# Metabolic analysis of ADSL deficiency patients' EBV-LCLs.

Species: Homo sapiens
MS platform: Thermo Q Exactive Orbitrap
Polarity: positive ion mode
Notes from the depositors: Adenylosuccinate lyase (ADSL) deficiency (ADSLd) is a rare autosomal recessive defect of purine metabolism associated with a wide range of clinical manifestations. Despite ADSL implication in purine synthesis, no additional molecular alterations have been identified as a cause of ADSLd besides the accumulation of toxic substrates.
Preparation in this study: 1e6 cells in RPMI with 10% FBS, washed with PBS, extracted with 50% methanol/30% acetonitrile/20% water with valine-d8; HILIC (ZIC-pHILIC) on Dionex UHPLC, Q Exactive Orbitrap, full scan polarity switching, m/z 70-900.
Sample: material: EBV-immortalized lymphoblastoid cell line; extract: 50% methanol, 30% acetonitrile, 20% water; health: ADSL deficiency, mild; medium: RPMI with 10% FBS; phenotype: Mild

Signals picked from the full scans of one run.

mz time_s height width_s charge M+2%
170.129 697 1.4e5 47 - -
126.074 697 1.2e5 64 - -
140.021 697 1.1e5 48 - -
125.084 697 1.0e5 25 - -
246.079 697 9.4e4 20 - -
140.068 698 1.5e5 14 - -
300.036 698 8.3e4 6 - -
203.053 699 6.3e5 14 - -
302.064 699 1.4e5 10 - -
293.084 699 1.0e5 11 - -
169.058 699 1.0e5 36 - -
136.097 699 1.0e5 11 - -
205.118 699 9.8e4 30 - -
284.053 699 9.0e4 9 - -
244.079 700 4.9e5 15 - -
198.124 700 1.5e5 41 - -
216.123 700 1.4e5 37 - -
301.071 700 1.3e5 10 - -
229.118 700 1.3e5 39 - -
171.110 700 1.1e5 19 - -
206.140 700 1.0e5 29 - -
269.111 700 1.0e5 30 - -
254.139 700 1.0e5 25 - -
240.170 700 9.7e4 37 - -
138.055 702 9.1e5 10 - -
129.102 702 7.5e5 248 1 -
422.036 702 5.9e5 10 - -
652.053 702 5.1e5 10 1 -
160.097 702 4.1e5 214 - -
144.066 702 3.1e5 10 - -
191.111 702 2.4e5 66 - -
298.097 702 2.1e5 28 - -
168.066 702 2.0e5 11 - -
103.087 702 1.2e5 47 - -
96.044 702 8.8e4 32 - -
630.071 703 1.1e6 11 1 -
157.170 703 8.9e5 51 1 -
122.081 703 7.3e5 48 - -
193.095 703 7.0e5 16 - -
105.074 703 3.7e5 48 - -
